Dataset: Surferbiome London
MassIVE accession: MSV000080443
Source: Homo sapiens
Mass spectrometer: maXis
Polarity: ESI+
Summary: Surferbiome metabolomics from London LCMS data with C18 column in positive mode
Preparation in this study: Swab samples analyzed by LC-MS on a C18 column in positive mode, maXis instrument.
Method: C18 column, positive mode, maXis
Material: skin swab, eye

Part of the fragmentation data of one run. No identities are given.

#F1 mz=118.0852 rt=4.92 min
  117.0638 = 532
  117.0918 = 218
  118.0315 = 321
  118.0596 = 115
  118.0861 = 1000
  118.1114 = 359

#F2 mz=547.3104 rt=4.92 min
  125.0986 = 152
  189.1159 = 144
  203.1369 = 154
  227.1280 = 159
  233.0817 = 329
  319.1812 = 169
  337.1038 = 1000
  338.1060 = 254
  371.2416 = 184
  387.2310 = 187
  415.2314 = 174
  467.2304 = 185
  510.3085 = 155
  511.2931 = 159
  513.2634 = 155
  529.3055 = 224
  545.3022 = 282
  545.3373 = 175

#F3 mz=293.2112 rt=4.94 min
  123.0774 = 563
  147.1159 = 341
  151.1129 = 432
  161.0994 = 332
  161.1287 = 310
  175.1083 = 397
  175.8746 = 363
  177.1281 = 445
  177.1634 = 384
  183.0510 = 292
  189.1130 = 493
  189.1359 = 319
  205.1193 = 349
  244.2372 = 341
  259.2068 = 306
  275.2020 = 716
  277.1862 = 288
  293.2140 = 1000

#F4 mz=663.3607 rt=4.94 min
  179.1055 = 291
  184.0718 = 294
  213.1179 = 327
  227.1339 = 552
  245.1399 = 593
  338.1125 = 341
  348.1794 = 330
  349.1575 = 291
  349.1970 = 478
  351.2136 = 747
  415.2306 = 453
  467.2249 = 406
  475.2537 = 470
  527.2455 = 302
  592.3544 = 297
  627.3376 = 508
  661.3458 = 300
  661.3860 = 1000

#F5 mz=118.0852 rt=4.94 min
  91.0555 = 150
  102.3777 = 62
  102.4642 = 47
  112.2725 = 168
  113.7432 = 119
  118.0859 = 1000

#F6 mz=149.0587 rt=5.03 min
  99.0008 = 44
  104.8483 = 44
  104.8727 = 39
  105.0329 = 320
  107.0581 = 63
  111.0918 = 65
  131.1037 = 11
  149.0582 = 1000

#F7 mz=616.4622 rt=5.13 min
  117.0886 = 500
  125.0964 = 706
  175.1358 = 445
  213.1071 = 441
  227.1279 = 643
  228.1353 = 496
  233.1762 = 407
  246.1397 = 483
  253.1571 = 449
  387.2370 = 416
  429.2390 = 395
  579.3998 = 378
  596.3597 = 407
  598.3362 = 374
  599.4365 = 424
  613.3156 = 445
  614.2969 = 462
  616.4590 = 1000

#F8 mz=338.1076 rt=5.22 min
  95.0457 = 117
  112.0788 = 141
  145.0862 = 135
  151.0764 = 131
  152.1239 = 143
  188.1804 = 125
  199.1254 = 115
  225.1414 = 115
  235.1314 = 127
  241.1406 = 135
  272.1666 = 117
  281.1330 = 123
  304.2229 = 139
  320.1995 = 117
  335.0040 = 121
  336.1783 = 123
  336.2279 = 121
  338.1055 = 1000

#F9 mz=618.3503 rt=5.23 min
  125.0963 = 486
  137.0954 = 389
  189.1067 = 741
  213.1122 = 410
  227.1271 = 992
  245.1384 = 502
  311.1968 = 377
  374.2283 = 460
  412.1740 = 385
  413.2155 = 385
  415.2338 = 418
  415.3040 = 389
  431.2306 = 414
  583.3123 = 1000
  584.3365 = 548
  599.3370 = 540
  616.3670 = 414
  618.3592 = 573

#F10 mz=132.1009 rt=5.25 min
  86.0952 = 785
  87.0914 = 226
  111.0185 = 309
  132.1016 = 1000

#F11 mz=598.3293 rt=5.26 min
  119.0826 = 82
  171.1130 = 100
  191.1423 = 82
  209.1329 = 60
  211.0970 = 67
  310.1803 = 57
  337.1045 = 67
  379.2133 = 62
  387.2335 = 67
  409.2205 = 308
  410.2184 = 91
  413.2183 = 74
  437.2093 = 205
  437.2959 = 60
  595.3438 = 167
  596.3485 = 92
  596.3577 = 178
  598.3282 = 1000

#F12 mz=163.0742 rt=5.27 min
  95.0476 = 148
  97.0249 = 204
  103.0485 = 200
  104.8543 = 224
  105.0297 = 588
  122.0914 = 184
  163.0737 = 1000

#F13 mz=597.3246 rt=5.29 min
  143.1079 = 110
  174.1336 = 78
  195.0980 = 92
  205.1191 = 71
  211.1297 = 77
  221.1502 = 93
  227.1338 = 98
  267.1638 = 96
  283.1547 = 178
  307.1837 = 90
  371.2300 = 80
  387.2318 = 75
  409.2216 = 202
  437.2110 = 133
  487.2656 = 83
  541.3120 = 91
  595.3417 = 278
  597.3294 = 1000

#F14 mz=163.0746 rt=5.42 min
  102.9699 = 128
  105.0320 = 710
  106.0301 = 183
  112.0472 = 165
  125.9833 = 183
  131.0399 = 146
  145.0871 = 165
  147.0427 = 195
  163.0722 = 1000

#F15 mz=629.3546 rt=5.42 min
  125.0930 = 574
  227.1283 = 798
  313.1807 = 601
  337.0959 = 484
  369.2319 = 489
  387.2381 = 637
  409.2209 = 592
  469.2430 = 1000
  575.3636 = 480
  593.3618 = 942
  595.3900 = 682
  597.3229 = 951
  611.3405 = 910
  613.3552 = 659
  626.3165 = 624
  627.3326 = 587
  627.3430 = 704
  627.3795 = 552

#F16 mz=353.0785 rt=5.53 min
  124.0432 = 130
  178.1307 = 157
  189.0936 = 133
  198.1477 = 179
  199.1395 = 182
  200.1506 = 125
  201.1615 = 145
  224.0719 = 130
  269.1580 = 130
  277.2106 = 145
  315.1897 = 138
  318.2072 = 128
  319.2577 = 165
  336.2860 = 165
  337.2414 = 155
  338.2683 = 145
  351.2063 = 147
  353.0830 = 1000

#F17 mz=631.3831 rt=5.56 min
  105.0311 = 43
  141.0885 = 32
  149.0597 = 1000
  150.0616 = 114
  173.1182 = 51
  185.1544 = 35
  245.2277 = 46
  263.2374 = 42
  281.2493 = 254
  282.2552 = 45
  299.2581 = 188
  315.1238 = 172
  316.1266 = 51
  317.2721 = 59
  319.2234 = 31
  337.1052 = 122
  629.3261 = 33
  629.3972 = 52

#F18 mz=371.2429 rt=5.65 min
  81.0717 = 156
  93.0619 = 165
  125.0941 = 284
  149.0595 = 1000
  161.1338 = 235
  186.1380 = 175
  187.1537 = 195
  189.1113 = 151
  198.1279 = 200
  209.1560 = 151
  255.2296 = 215
  268.2630 = 156
  338.2424 = 168
  342.1839 = 158
  352.2454 = 153
  361.2017 = 183
  363.6842 = 163
  371.2455 = 671

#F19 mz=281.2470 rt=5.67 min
  81.0709 = 320
  94.0715 = 307
  97.1010 = 628
  111.1180 = 697
  119.0847 = 364
  125.0951 = 307
  126.0906 = 303
  133.0975 = 480
  149.1356 = 359
  155.1100 = 442
  163.1436 = 351
  175.1503 = 498
  192.1800 = 312
  195.1721 = 325
  207.1785 = 325
  245.2253 = 801
  263.2344 = 351
  281.2490 = 1000

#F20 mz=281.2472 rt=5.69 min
  97.0700 = 508
  107.0109 = 656
  109.0990 = 959
  113.0617 = 549
  133.1053 = 558
  133.1236 = 541
  137.0908 = 517
  148.1151 = 533
  149.1402 = 606
  151.1123 = 795
  198.1953 = 517
  219.2097 = 524
  221.2348 = 500
  245.2258 = 688
  249.0670 = 549
  263.2436 = 623
  265.1972 = 500
  281.2496 = 1000

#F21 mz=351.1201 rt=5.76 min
  105.0703 = 58
  123.1220 = 49
  126.0749 = 52
  176.1146 = 52
  180.1366 = 62
  185.0710 = 65
  204.1695 = 52
  215.1785 = 57
  249.2206 = 57
  250.1440 = 69
  254.1464 = 47
  267.0909 = 71
  275.2150 = 56
  288.2230 = 51
  311.7896 = 48
  333.3044 = 56
  335.2787 = 56
  351.1219 = 1000

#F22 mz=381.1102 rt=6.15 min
  95.0652 = 140
  112.1189 = 145
  113.0702 = 168
  121.1008 = 171
  143.0426 = 155
  147.1153 = 130
  163.1488 = 158
  165.0893 = 130
  175.0139 = 158
  196.1215 = 130
  197.0524 = 135
  230.1351 = 137
  243.0213 = 148
  263.2457 = 168
  273.2172 = 132
  346.2559 = 137
  363.1920 = 153
  381.1115 = 1000

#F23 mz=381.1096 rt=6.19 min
  115.0742 = 103
  115.1147 = 99
  128.0781 = 118
  133.0848 = 125
  180.9216 = 112
  183.1019 = 146
  195.1341 = 116
  202.1463 = 114
  202.1718 = 133
  265.1093 = 114
  266.1720 = 110
  283.2764 = 107
  307.2713 = 148
  315.6586 = 112
  363.2291 = 105
  365.2626 = 127
  379.2841 = 193
  381.1099 = 1000

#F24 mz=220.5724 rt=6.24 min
  81.0323 = 377
  105.0325 = 1000
  106.0301 = 338
  157.0967 = 247
  160.9848 = 520
  163.0762 = 435
  165.9893 = 227
  185.0898 = 474
  187.1346 = 292
  194.9759 = 292
  197.0046 = 208
  200.9949 = 416
  209.0639 = 370
  215.0192 = 292
  217.0728 = 409

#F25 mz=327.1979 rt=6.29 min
  91.0533 = 951
  93.0657 = 341
  105.0682 = 593
  107.0457 = 527
  146.0777 = 335
  149.0551 = 313
  155.0999 = 341
  159.1188 = 428
  167.1463 = 313
  185.0237 = 423
  213.0608 = 390
  253.2122 = 396
  291.2274 = 500
  293.1438 = 390
  304.1637 = 374
  307.2561 = 330
  325.2844 = 324
  327.2009 = 1000

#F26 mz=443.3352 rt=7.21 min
  95.0856 = 48
  179.0671 = 51
  182.1136 = 37
  213.1358 = 37
  259.0326 = 37
  271.2032 = 36
  287.0984 = 39
  311.2962 = 82
  315.0943 = 44
  333.1059 = 44
  389.1725 = 58
  407.3266 = 83
  409.3520 = 38
  425.3078 = 54
  425.3433 = 41
  429.3268 = 52
  441.3228 = 38
  443.3380 = 1000

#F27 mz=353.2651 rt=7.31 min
  87.0581 = 87
  109.0688 = 99
  123.0801 = 89
  148.0883 = 89
  149.1328 = 87
  152.0993 = 107
  207.0598 = 96
  237.1106 = 112
  277.2467 = 92
  286.7668 = 109
  297.2559 = 99
  301.2759 = 91
  310.3083 = 109
  332.3131 = 109
  335.3072 = 140
  351.2079 = 91
  351.2670 = 117
  353.2665 = 1000

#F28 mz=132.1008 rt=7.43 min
  86.0948 = 621
  87.0970 = 291
  111.0199 = 401
  132.1004 = 1000

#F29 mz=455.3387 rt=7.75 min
  89.0558 = 35
  121.0999 = 48
  133.0848 = 35
  183.1262 = 40
  201.1330 = 40
  225.1739 = 43
  239.1012 = 35
  297.1839 = 52
  299.1998 = 48
  330.3157 = 40
  420.3292 = 39
  421.3589 = 59
  426.3537 = 38
  437.3415 = 113
  453.2969 = 43
  453.3377 = 36
  453.3708 = 44
  455.3322 = 1000

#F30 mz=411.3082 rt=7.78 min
  89.0596 = 108
  95.0824 = 97
  116.0743 = 110
  123.1192 = 132
  133.0981 = 102
  137.1371 = 97
  141.1632 = 121
  198.0578 = 99
  215.1404 = 108
  215.1725 = 100
  247.1441 = 115
  287.1472 = 121
  365.3120 = 100
  391.3448 = 104
  393.3390 = 163
  394.3525 = 159
  409.2286 = 192
  411.3086 = 1000

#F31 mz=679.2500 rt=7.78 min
  89.0561 = 101
  163.0799 = 80
  289.1887 = 74
  309.2751 = 361
  311.2805 = 88
  337.1031 = 728
  338.1097 = 183
  339.1100 = 106
  365.1350 = 1000
  366.1400 = 415
  367.1430 = 75
  387.2971 = 76
  675.4974 = 77
  676.4882 = 81
  677.4127 = 76
  677.4521 = 84
  677.4728 = 102
  677.4877 = 91

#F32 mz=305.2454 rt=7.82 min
  85.0975 = 281
  111.0792 = 634
  111.1462 = 72
  119.0486 = 353
  135.0777 = 72
  159.1163 = 464
  213.0869 = 359
  233.1540 = 242
  261.1304 = 333
  269.2032 = 261
  270.1401 = 235
  285.2404 = 327
  289.2818 = 261
  289.3239 = 301
  305.2471 = 1000

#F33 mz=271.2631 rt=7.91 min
  81.0717 = 155
  83.0290 = 233
  83.0489 = 180
  83.0833 = 193
  85.0986 = 202
  89.0746 = 189
  107.0787 = 186
  113.1314 = 304
  143.1019 = 224
  179.9685 = 214
  191.9953 = 161
  219.1654 = 224
  230.1348 = 183
  235.2380 = 168
  247.2256 = 208
  255.1329 = 189
  269.2426 = 189
  271.2647 = 1000

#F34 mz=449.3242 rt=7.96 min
  103.0727 = 132
  135.1182 = 146
  155.0849 = 183
  163.1516 = 154
  167.1462 = 132
  177.0812 = 130
  185.1357 = 132
  242.9711 = 161
  279.1761 = 132
  312.8325 = 171
  318.2420 = 136
  351.2019 = 140
  394.3508 = 136
  413.3383 = 206
  431.4169 = 134
  434.3618 = 259
  447.3413 = 220
  449.3257 = 1000

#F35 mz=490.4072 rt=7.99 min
  155.0999 = 206
  157.0992 = 200
  157.1241 = 212
  171.1171 = 436
  175.0425 = 239
  217.1429 = 309
  218.1453 = 282
  223.1976 = 209
  313.2717 = 409
  331.2810 = 230
  392.7382 = 206
  452.3252 = 212
  455.3714 = 712
  457.3224 = 239
  457.3999 = 209
  471.3365 = 230
  487.3502 = 354
  488.3660 = 1000

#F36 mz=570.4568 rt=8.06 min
  89.0604 = 340
  117.0919 = 414
  133.0844 = 639
  133.1075 = 312
  134.0896 = 266
  155.1076 = 266
  157.1194 = 271
  177.1128 = 266
  194.0474 = 291
  243.1482 = 312
  255.0129 = 394
  279.1966 = 291
  549.4404 = 266
  551.4568 = 709
  553.4366 = 955
  568.4816 = 836
  568.5460 = 291
  570.4572 = 1000

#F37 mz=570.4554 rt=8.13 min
  133.0898 = 375
  135.1241 = 300
  168.1090 = 435
  177.1149 = 477
  206.1376 = 291
  209.0066 = 295
  217.1084 = 380
  251.1979 = 295
  263.2583 = 291
  274.1772 = 363
  283.1864 = 350
  367.2755 = 295
  371.2290 = 295
  386.3436 = 295
  553.4282 = 359
  568.4616 = 342
  568.4951 = 430
  570.4604 = 1000

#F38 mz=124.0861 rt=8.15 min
  87.8649 = 77
  110.0134 = 23
  124.0869 = 1000

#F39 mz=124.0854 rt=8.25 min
  79.0547 = 84
  79.1042 = 77
  124.0859 = 1000

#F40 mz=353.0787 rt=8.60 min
  129.0542 = 241
  133.0823 = 288
  151.0907 = 302
  159.1140 = 264
  163.1081 = 302
  173.1490 = 330
  175.1347 = 245
  230.1364 = 316
  249.1767 = 307
  293.1373 = 226
  319.2682 = 236
  319.2931 = 255
  334.3109 = 392
  339.3439 = 245
  351.1145 = 486
  351.2147 = 1000
  351.3529 = 264
  353.0768 = 439

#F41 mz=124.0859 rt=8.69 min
  97.9257 = 44
  105.9564 = 29
  124.0856 = 1000

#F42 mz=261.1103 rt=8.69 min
  90.9739 = 209
  136.1310 = 19
  167.0667 = 149
  168.1115 = 190
  173.9161 = 178
  175.1083 = 162
  176.0724 = 194
  203.0264 = 117
  207.1370 = 51
  218.1365 = 238
  225.1471 = 232
  227.1642 = 149
  261.1118 = 1000

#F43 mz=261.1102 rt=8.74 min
  80.9483 = 110
  125.0304 = 101
  158.8334 = 49
  167.1081 = 104
  169.0874 = 83
  173.0968 = 38
  173.1256 = 113
  179.0739 = 17
  184.8874 = 101
  186.0704 = 115
  209.1534 = 77
  224.1137 = 111
  227.1354 = 73
  232.2418 = 127
  251.7534 = 10
  259.1720 = 56
  261.1115 = 1000

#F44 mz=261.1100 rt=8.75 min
  80.9931 = 709
  93.0564 = 764
  118.1311 = 1000
  127.0770 = 486
  147.9556 = 819
  151.0790 = 778
  175.0981 = 778
  177.0844 = 750
  177.1188 = 347
  192.8753 = 680
  203.0856 = 542
  205.0770 = 597
  209.1564 = 375
  228.2844 = 264
  243.1268 = 1000

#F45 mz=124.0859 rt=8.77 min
  79.9516 = 22
  81.9800 = 29
  107.9838 = 27
  114.8975 = 23
  115.1320 = 37
  124.0865 = 1000

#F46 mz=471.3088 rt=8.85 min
  125.1370 = 113
  132.1026 = 109
  143.0714 = 136
  179.0045 = 138
  215.1086 = 115
  233.1846 = 121
  243.1512 = 117
  263.3067 = 142
  279.1899 = 109
  317.0061 = 119
  337.1030 = 107
  435.3780 = 111
  437.3753 = 111
  444.2910 = 121
  455.3785 = 146
  469.3722 = 150
  469.4092 = 191
  471.3109 = 1000

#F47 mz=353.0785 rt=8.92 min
  90.9796 = 306
  111.0415 = 394
  117.0875 = 288
  123.0796 = 394
  272.1369 = 265
  292.2461 = 347
  307.2014 = 376
  323.2335 = 318
  326.7094 = 388
  333.1617 = 353
  333.2069 = 353
  333.2889 = 312
  334.2147 = 394
  334.2983 = 306
  351.0882 = 312
  351.1642 = 282
  351.2152 = 888
  353.0771 = 1000

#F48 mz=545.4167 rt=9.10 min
  108.0870 = 96
  111.1254 = 88
  143.1043 = 107
  177.1185 = 99
  213.2177 = 85
  227.2010 = 95
  233.0804 = 85
  234.0976 = 108
  235.1293 = 122
  261.1448 = 744
  301.1346 = 95
  307.1178 = 87
  318.8811 = 89
  337.1067 = 312
  369.3470 = 92
  411.4437 = 87
  480.3972 = 95
  545.4186 = 1000

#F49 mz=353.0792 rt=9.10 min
  101.0625 = 174
  115.1084 = 225
  117.0918 = 217
  152.9709 = 248
  229.1679 = 236
  230.1447 = 252
  239.1076 = 171
  251.9172 = 190
  254.1374 = 163
  270.2645 = 271
  307.2502 = 209
  309.7816 = 194
  309.9986 = 178
  334.3129 = 182
  335.2804 = 202
  351.1777 = 217
  351.2120 = 1000
  351.3304 = 186

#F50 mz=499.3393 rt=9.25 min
  89.0578 = 93
  105.0336 = 79
  143.0710 = 89
  185.0629 = 77
  185.1278 = 93
  226.9540 = 84
  233.1846 = 87
  261.2174 = 80
  271.2457 = 102
  302.1011 = 100
  344.3163 = 93
  362.9151 = 77
  415.2425 = 80
  430.9098 = 86
  457.2896 = 100
  497.3741 = 106
  497.4109 = 117
  499.3382 = 1000

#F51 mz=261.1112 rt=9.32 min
  111.9674 = 136
  136.0895 = 143
  139.0717 = 109
  145.1161 = 154
  151.1083 = 91
  165.1328 = 138
  167.0722 = 74
  172.1592 = 121
  184.1017 = 118
  198.1003 = 71
  203.0891 = 123
  207.1288 = 91
  219.1245 = 125
  225.0789 = 123
  225.1535 = 94
  243.1515 = 94
  248.1613 = 94
  261.1123 = 1000

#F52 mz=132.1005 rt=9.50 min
  86.0944 = 715
  87.0959 = 208
  100.0160 = 260
  132.1010 = 1000

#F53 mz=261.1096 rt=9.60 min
  80.9518 = 844
  125.0546 = 891
  126.0213 = 594
  149.0915 = 828
  158.9609 = 891
  163.0648 = 281
  183.0994 = 875
  202.0928 = 703
  202.8650 = 907
  207.1599 = 578
  208.0134 = 94
  209.1560 = 469
  219.1241 = 625
  226.0997 = 1000
  227.1632 = 969
  245.1389 = 797

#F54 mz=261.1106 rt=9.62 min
  125.0946 = 89
  130.8875 = 110
  174.0970 = 125
  175.0372 = 118
  176.0776 = 102
  185.0466 = 95
  192.1577 = 86
  201.1133 = 72
  203.1510 = 77
  207.1598 = 71
  218.1012 = 82
  218.1417 = 92
  243.1533 = 90
  244.1284 = 76
  244.1594 = 97
  245.1513 = 86
  259.1555 = 120
  261.1112 = 1000

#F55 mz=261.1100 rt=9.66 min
  97.0640 = 71
  107.8947 = 73
  109.0624 = 99
  123.0751 = 94
  153.0617 = 90
  183.1046 = 67
  188.0874 = 127
  204.1324 = 133
  206.0968 = 58
  209.1576 = 219
  211.0489 = 96
  218.1452 = 88
  230.9072 = 49
  243.1385 = 142
  243.1726 = 109
  259.1810 = 75
  261.1122 = 1000

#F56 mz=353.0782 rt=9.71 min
  175.1424 = 278
  181.0795 = 174
  182.8680 = 170
  194.0859 = 305
  216.9226 = 563
  218.0807 = 174
  221.1443 = 262
  226.9536 = 251
  230.1225 = 185
  255.1422 = 262
  306.1603 = 212
  312.1931 = 189
  321.1352 = 174
  334.3089 = 182
  351.1256 = 178
  351.1698 = 266
  351.2153 = 1000
  353.0750 = 541

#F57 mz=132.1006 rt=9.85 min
  86.0948 = 584
  87.0933 = 65
  90.9797 = 124
  132.1009 = 1000

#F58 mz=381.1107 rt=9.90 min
  117.0874 = 958
  120.0811 = 1000
  158.9609 = 639
  176.0680 = 916
  191.0571 = 611
  195.1174 = 611
  200.1025 = 667
  203.1254 = 847
  237.1166 = 847
  242.9264 = 875
  247.1378 = 694
  323.1653 = 805
  337.1280 = 861
  339.1677 = 528
  363.3108 = 833
  365.2779 = 680
  379.1178 = 542
  379.1479 = 653

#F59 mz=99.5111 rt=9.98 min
  75.0330 = 92
  76.9286 = 84
  77.9995 = 98
  79.0153 = 98
  79.9950 = 90
  87.0038 = 636
  88.0021 = 452
  88.0214 = 155
  90.0050 = 86
  92.9507 = 73
  96.0073 = 601
  96.0658 = 74
  96.9445 = 90
  97.0076 = 1000
  98.0065 = 483

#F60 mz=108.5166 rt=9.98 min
  86.0031 = 422
  87.0015 = 1000
  88.9995 = 213
  89.9623 = 160
  90.9459 = 369
  90.9625 = 96
  96.0087 = 401
  96.9348 = 230
  97.9768 = 206
  98.0136 = 854
  99.0106 = 167
  99.9487 = 170
  100.9425 = 92
  105.0121 = 270
  105.8561 = 121

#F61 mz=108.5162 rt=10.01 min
  77.9985 = 39
  85.9064 = 40
  86.0049 = 297
  86.0372 = 43
  87.0026 = 1000
  89.0559 = 38
  89.9341 = 43
  90.0058 = 46
  90.9473 = 95
  95.0100 = 92
  96.0081 = 415
  97.0112 = 40
  98.0140 = 178
  99.0117 = 136
  100.1374 = 35
  104.0215 = 53
  105.0092 = 37

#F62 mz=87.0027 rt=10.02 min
  77.9942 = 310
  78.9946 = 365
  87.0020 = 1000
